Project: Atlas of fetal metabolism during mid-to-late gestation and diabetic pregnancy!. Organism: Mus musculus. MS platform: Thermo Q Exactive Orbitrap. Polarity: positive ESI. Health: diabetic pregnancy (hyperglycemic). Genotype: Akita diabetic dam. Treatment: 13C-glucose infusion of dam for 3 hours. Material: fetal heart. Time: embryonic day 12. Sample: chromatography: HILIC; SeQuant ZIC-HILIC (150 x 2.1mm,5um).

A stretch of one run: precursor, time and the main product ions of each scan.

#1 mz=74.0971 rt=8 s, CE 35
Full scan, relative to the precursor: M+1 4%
74.0608 7
74.0971 100
74.1128 2

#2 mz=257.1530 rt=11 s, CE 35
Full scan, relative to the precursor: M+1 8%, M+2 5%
212.0953 100

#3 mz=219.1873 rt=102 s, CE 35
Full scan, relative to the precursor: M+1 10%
219.0917 1
219.1529 1
219.1874 100
219.2324 1
219.2722 1

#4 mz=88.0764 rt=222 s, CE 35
54.2628 13
63.3080 13
64.2850 13
65.8790 13
72.0815 100
82.6573 15

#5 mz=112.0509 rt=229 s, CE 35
95.0246 4
95.0610 100
112.0510 45

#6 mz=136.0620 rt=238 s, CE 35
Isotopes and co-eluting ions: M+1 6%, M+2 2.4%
119.0355 1
136.0620 100

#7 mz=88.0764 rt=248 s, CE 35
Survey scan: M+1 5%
51.1632 7
54.0100 10
70.0658 11
72.0815 100

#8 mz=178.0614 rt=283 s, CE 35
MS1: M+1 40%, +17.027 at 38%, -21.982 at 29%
70.0658 98
89.0607 56
108.0118 100
118.8528 48
122.0277 75
152.0377 59
163.0869 71

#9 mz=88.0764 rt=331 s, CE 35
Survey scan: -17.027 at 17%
51.7451 12
58.8829 12
66.1884 11
72.0816 100
73.5669 16
84.1607 12

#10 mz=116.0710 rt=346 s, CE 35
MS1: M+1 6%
70.0659 100
116.0710 45

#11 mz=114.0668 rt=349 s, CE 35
54.8920 27
86.0609 100
114.0665 74

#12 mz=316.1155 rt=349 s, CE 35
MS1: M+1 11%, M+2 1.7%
70.0659 15
116.0710 100

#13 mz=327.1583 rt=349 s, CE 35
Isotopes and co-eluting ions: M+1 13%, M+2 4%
212.0952 100

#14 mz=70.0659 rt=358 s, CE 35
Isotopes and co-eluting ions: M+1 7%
68.0503 2
70.0659 100

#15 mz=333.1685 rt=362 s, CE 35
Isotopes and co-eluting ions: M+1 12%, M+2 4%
212.0952 100

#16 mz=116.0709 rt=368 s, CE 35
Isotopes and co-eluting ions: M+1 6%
70.0659 100
116.0710 48

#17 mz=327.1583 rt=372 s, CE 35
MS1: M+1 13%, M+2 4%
212.0953 100

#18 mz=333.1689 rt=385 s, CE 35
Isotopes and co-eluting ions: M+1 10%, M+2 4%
212.0952 100

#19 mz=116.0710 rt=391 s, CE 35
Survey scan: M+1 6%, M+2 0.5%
70.0659 100
116.0711 44

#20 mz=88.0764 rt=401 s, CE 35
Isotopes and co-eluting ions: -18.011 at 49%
54.7882 13
67.4824 13
72.0816 100
83.2099 13

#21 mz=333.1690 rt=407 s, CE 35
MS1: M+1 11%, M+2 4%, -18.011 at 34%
212.0953 100

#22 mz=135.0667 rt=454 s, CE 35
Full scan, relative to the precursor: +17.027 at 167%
60.1227 39
63.6196 34
64.5691 40
91.2841 51
91.2894 100
123.2714 42
125.1115 52

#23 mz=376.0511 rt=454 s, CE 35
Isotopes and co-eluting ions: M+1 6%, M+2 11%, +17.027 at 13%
126.0222 100

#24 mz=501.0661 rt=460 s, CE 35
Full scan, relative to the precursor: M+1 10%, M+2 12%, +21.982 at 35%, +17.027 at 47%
126.0223 100
251.0366 6

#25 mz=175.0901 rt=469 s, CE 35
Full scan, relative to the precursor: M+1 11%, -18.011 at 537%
88.0226 33
89.0265 29
117.0548 25
130.0987 100
131.0363 26
134.0818 28
158.0833 29
159.0778 26

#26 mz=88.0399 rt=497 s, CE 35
50.7204 12
72.0816 100
85.0538 18

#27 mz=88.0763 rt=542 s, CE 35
55.0282 13
72.0817 100
78.9886 14
81.0763 11

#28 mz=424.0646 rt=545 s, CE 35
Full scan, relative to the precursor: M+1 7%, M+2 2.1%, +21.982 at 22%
142.0266 100

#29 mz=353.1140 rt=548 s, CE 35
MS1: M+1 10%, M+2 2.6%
212.0953 100

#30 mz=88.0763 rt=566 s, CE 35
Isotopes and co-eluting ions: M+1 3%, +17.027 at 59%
54.1630 18
55.0155 18
59.9057 21
72.0818 100

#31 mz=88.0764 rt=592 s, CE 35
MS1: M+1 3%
62.1351 12
72.0816 100
74.3776 11
74.9765 13
82.3242 13

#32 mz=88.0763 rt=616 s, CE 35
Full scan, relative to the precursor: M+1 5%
59.9438 19
61.5250 20
72.0815 100

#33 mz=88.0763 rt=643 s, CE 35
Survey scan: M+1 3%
54.1349 14
57.8718 17
72.0816 100

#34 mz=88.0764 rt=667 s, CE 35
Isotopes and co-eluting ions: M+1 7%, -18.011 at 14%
50.5546 17
64.6927 17
72.0817 100
74.6510 17

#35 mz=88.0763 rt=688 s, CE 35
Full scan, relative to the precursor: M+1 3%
51.0527 18
51.7541 17
55.8016 22
64.5994 22
66.6464 21
72.0816 100

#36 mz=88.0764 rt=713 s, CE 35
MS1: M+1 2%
51.4731 23
55.2216 17
57.7615 21
63.0860 17
65.2659 22
71.1826 21
72.0817 100
79.5394 17

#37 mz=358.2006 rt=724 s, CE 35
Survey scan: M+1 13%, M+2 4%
212.0952 100

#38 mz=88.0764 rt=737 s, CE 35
58.8722 17
63.0593 24
72.0816 100
73.9260 20

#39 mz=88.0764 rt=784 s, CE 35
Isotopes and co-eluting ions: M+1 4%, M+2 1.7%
59.7907 19
72.0817 100

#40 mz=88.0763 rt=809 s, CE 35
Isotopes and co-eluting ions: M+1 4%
50.4993 19
58.4429 20
59.1000 19
59.2870 21
72.0816 100

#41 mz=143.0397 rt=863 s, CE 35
97.0080 17
120.0240 100
124.9381 4

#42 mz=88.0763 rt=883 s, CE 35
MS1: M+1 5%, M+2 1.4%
50.5684 20
52.3988 20
52.7283 19
53.0868 19
55.3611 20
58.9835 23
65.8179 25
72.0816 100
77.8917 20

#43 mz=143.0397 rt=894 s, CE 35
97.0081 17
102.0137 4
120.0239 100
124.9381 6
143.0402 5

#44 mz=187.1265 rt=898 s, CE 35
83.0862 6
88.0221 35
127.0384 5
128.9538 100
136.9812 4
160.9653 8
161.8255 4
187.1268 21

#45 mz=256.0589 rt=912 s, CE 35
52.0597 5
89.0604 16
122.0934 6
166.9762 22
193.1339 100
212.0326 63
212.1291 13
221.1274 8
239.1393 76

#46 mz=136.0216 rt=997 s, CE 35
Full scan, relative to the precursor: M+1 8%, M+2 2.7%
59.2800 3
62.3369 3
63.1335 3
67.3355 3
72.3217 4
102.2826 4
116.1612 4
136.0218 100

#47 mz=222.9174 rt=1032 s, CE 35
50.4913 7
50.4941 7
52.0824 9
81.5532 10
100.6754 9
134.5573 11
144.9282 10
160.9015 100

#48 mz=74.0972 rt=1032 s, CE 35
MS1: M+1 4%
50.6666 3
52.1309 3
53.1253 2
53.4022 2
56.0506 3
74.0972 100

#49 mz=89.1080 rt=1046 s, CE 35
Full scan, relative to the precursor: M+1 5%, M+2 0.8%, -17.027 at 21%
72.0816 100

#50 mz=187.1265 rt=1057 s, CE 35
83.0861 10
88.0222 57
95.8954 7
112.9810 10
128.9536 100
146.8735 9
187.1271 29

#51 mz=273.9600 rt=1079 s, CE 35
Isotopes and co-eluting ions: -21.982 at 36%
53.5456 71
54.3385 65
62.9954 61
69.4069 59
78.7907 75
91.2860 90
241.4874 73
256.9337 100

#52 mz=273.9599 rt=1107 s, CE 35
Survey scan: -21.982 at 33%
60.5241 29
63.2426 33
91.2895 49
199.3105 36
230.0309 46
248.0425 44
256.9348 100

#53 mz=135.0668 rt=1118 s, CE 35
51.0712 5
73.0656 15
88.0586 100
135.0669 39

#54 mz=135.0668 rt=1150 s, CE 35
55.1749 4
65.8697 5
73.0656 11
79.5422 4
88.0585 100
96.6163 5
112.1956 5
135.0666 32

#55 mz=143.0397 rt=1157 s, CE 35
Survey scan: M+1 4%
97.0083 15
120.0241 100

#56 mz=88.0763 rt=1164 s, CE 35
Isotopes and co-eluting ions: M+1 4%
59.0605 4
70.0659 21
83.0620 3
88.0764 100

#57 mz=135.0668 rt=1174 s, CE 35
73.0656 12
85.0040 5
88.0586 100
118.8507 8
135.0666 35

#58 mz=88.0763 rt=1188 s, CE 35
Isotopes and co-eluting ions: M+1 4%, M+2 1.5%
52.1903 18
54.5000 18
72.0815 100
77.5395 18
81.8518 16

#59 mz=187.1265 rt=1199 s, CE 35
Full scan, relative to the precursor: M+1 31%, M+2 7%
83.0866 21
88.0222 82
128.9539 100
187.1268 55

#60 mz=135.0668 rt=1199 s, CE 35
73.0659 13
88.0585 100
111.0904 5
135.0669 30

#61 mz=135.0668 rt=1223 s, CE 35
56.8422 4
70.6687 4
72.1271 5
88.0585 100
91.0064 5
135.0669 37

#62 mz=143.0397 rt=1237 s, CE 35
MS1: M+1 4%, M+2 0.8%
97.0082 18
120.0241 100

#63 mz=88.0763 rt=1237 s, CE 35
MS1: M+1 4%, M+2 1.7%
52.9776 2
59.0603 2
70.0660 16
88.0764 100

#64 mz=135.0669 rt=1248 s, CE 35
62.2183 4
72.6243 4
74.0169 5
88.0585 100
95.5769 6
135.0674 33

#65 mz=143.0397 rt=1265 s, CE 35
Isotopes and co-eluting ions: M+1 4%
97.0082 13
120.0241 100

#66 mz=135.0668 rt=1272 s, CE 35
73.0654 9
88.0585 100
135.0668 26

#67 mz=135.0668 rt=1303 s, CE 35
50.9995 5
73.0658 6
88.0585 100
107.0500 4
135.0669 33

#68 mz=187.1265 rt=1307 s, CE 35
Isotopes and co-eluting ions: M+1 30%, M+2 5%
83.0862 13
88.0223 65
110.0673 10
128.9539 100
187.1269 35

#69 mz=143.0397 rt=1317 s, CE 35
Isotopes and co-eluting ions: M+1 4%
97.0081 16
120.0240 100

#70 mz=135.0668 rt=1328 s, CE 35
55.9903 4
73.0654 5
75.8894 4
88.0585 100
135.0669 33

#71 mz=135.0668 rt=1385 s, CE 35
55.3443 47
91.0552 100
100.1935 56
129.7178 57

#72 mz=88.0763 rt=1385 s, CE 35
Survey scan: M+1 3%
65.2395 14
66.6058 14
70.8957 14
72.0815 100

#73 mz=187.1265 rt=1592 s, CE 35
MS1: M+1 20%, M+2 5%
83.0864 29
88.0222 100
95.9602 10
105.8553 10
187.1254 58
